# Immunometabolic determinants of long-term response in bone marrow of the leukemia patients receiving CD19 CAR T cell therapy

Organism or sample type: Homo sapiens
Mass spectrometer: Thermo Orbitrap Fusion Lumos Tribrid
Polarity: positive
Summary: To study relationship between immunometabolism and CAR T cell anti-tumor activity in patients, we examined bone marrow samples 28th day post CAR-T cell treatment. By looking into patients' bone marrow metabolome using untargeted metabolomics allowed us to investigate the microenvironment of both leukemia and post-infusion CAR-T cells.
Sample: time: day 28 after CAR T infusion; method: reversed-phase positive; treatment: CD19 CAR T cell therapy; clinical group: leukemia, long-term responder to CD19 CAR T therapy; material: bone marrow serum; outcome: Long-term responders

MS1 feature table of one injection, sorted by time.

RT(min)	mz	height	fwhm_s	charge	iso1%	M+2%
11.59	605.2365	7.4e5	3	-	-	-
11.59	1191.5149	6.5e5	2	-	-	-
11.60	1168.5235	1.7e6	3	-	-	-
11.60	610.1841	1.4e6	7	1	60	-
11.60	603.2216	1.4e6	3	-	-	-
11.60	683.2154	1.3e6	7	-	-	-
11.60	667.1859	1.0e6	4	-	-	-
11.60	478.1974	1.0e6	4	-	-	-
11.61	453.2097	9.7e5	8	-	-	-
11.61	1002.2853	5.9e5	5	-	-	-
11.61	560.3428	5.8e5	45	-	-	-
11.61	355.1734	5.6e5	25	-	-	-
11.62	281.2474	9.3e5	4	-	-	-
11.62	586.5042	6.0e5	6	-	-	-
11.62	299.2585	5.3e5	5	-	-	-
11.63	591.4596	2.7e6	10	1	34	-
11.63	587.4284	1.2e6	3	-	-	-
11.63	175.9547	9.3e5	4	-	-	-
11.63	547.4350	8.3e5	6	-	-	-
11.63	391.3571	8.0e5	14	-	-	-
11.63	788.5512	8.0e5	5	-	-	-
11.63	561.4129	6.9e5	6	-	-	-
11.63	469.2413	6.7e5	14	-	-	-
11.63	511.2510	5.9e5	11	-	-	-
11.63	439.1938	5.6e5	7	-	-	-
11.63	483.2204	5.3e5	3	-	-	-
11.64	249.1479	3.5e6	6	-	-	-
11.64	615.4595	3.4e6	8	1	44	-
11.64	178.2868	1.4e6	5	-	-	-
11.64	869.2542	1.4e6	3	-	-	-
11.64	685.4352	9.7e5	4	-	-	-
11.64	479.2625	5.9e5	5	-	-	-
11.65	566.4299	3.3e6	3	-	-	-
11.65	739.6059	3.1e6	3	1	54	-
11.65	746.0837	1.8e6	2	2	90	-
11.65	250.1451	1.5e6	7	-	-	-
11.65	190.9988	1.3e6	5	-	-	-
11.65	267.2683	9.6e5	5	-	-	-
11.65	457.2605	7.4e5	2	-	-	-
11.66	575.4668	1.8e6	8	-	-	-
11.66	568.4278	3.2e6	4	1	43	-
11.66	249.6471	2.2e6	6	-	-	-
11.66	593.4766	2.0e6	7	1	34	-
11.66	521.4198	1.8e6	5	1	28	-
11.66	543.4020	1.3e6	5	-	-	-
11.66	850.5933	8.2e5	5	-	-	-
11.66	505.4252	7.3e5	8	-	-	-
11.66	495.2579	6.2e5	7	-	-	-
11.67	284.2949	3.1e6	3	-	-	-
11.67	429.0886	1.3e6	3	-	-	-
11.67	796.5465	7.5e5	17	-	-	-
11.67	633.4707	7.3e5	5	-	-	-
11.67	441.2096	5.8e5	6	-	-	-
11.67	825.5823	5.8e5	11	-	-	-
11.67	397.2208	5.5e5	6	-	-	-
11.67	481.4257	5.2e5	12	-	-	-
11.68	445.1200	2.0e6	2	-	-	-
11.68	223.0638	1.2e6	3	-	-	-
11.68	248.0589	9.2e5	3	-	-	-
11.69	310.3106	6.8e5	3	-	-	-
11.71	595.4933	3.1e6	11	1	35	-
11.71	559.4718	1.8e6	15	1	38	-
11.71	178.2892	1.6e6	2	-	-	-
11.71	125.0902	1.5e6	3	-	-	-
11.71	576.4699	9.3e5	11	-	-	-
11.71	805.8195	7.7e5	28	-	-	-
11.71	794.5571	6.6e5	6	-	-	-
11.71	566.4105	6.3e5	5	-	-	-
11.71	578.3536	5.6e5	6	-	-	-
11.72	537.1916	1.5e6	4	-	-	-
11.72	534.3273	9.3e5	15	-	-	-
11.72	641.5541	6.5e5	10	-	-	-
11.72	449.2931	6.3e5	22	-	-	-
11.72	385.1837	6.2e5	22	-	-	-
11.73	111.5218	1.2e6	15	-	-	-
11.73	482.4049	5.4e5	75	-	-	-
11.75	526.4828	1.0e6	8	1	38	-
11.75	344.2431	1.0e6	65	-	-	-
11.76	569.4176	8.2e5	3	-	-	-
11.76	498.4516	5.8e5	12	-	-	-
11.76	756.3317	5.4e5	4	-	-	-
11.77	279.2319	1.7e6	6	-	-	-
11.77	330.2276	1.4e6	68	-	-	-
11.77	804.8165	1.2e6	35	-	-	-
11.77	908.2575	1.2e6	23	-	-	-
11.77	613.5229	9.7e5	11	-	-	-
11.77	651.4124	7.2e5	16	-	-	-
11.77	544.3482	5.2e5	7	-	-	-
11.78	178.2893	2.0e6	3	-	-	-
11.78	266.1656	7.5e5	30	-	-	-
11.78	407.2457	5.5e5	14	-	-	-
11.79	640.5509	1.7e6	10	-	-	-
11.79	297.2426	9.9e5	7	-	-	-
11.79	902.6191	5.4e5	4	-	-	-
11.80	612.5196	2.4e6	10	-	-	-
11.80	652.4120	8.1e5	8	-	-	-
11.80	486.3062	6.6e5	12	-	-	-
11.80	284.1857	6.0e5	60	-	-	-
11.80	639.4569	5.5e5	7	-	-	-
11.80	578.4859	1.5e6	10	-	-	-
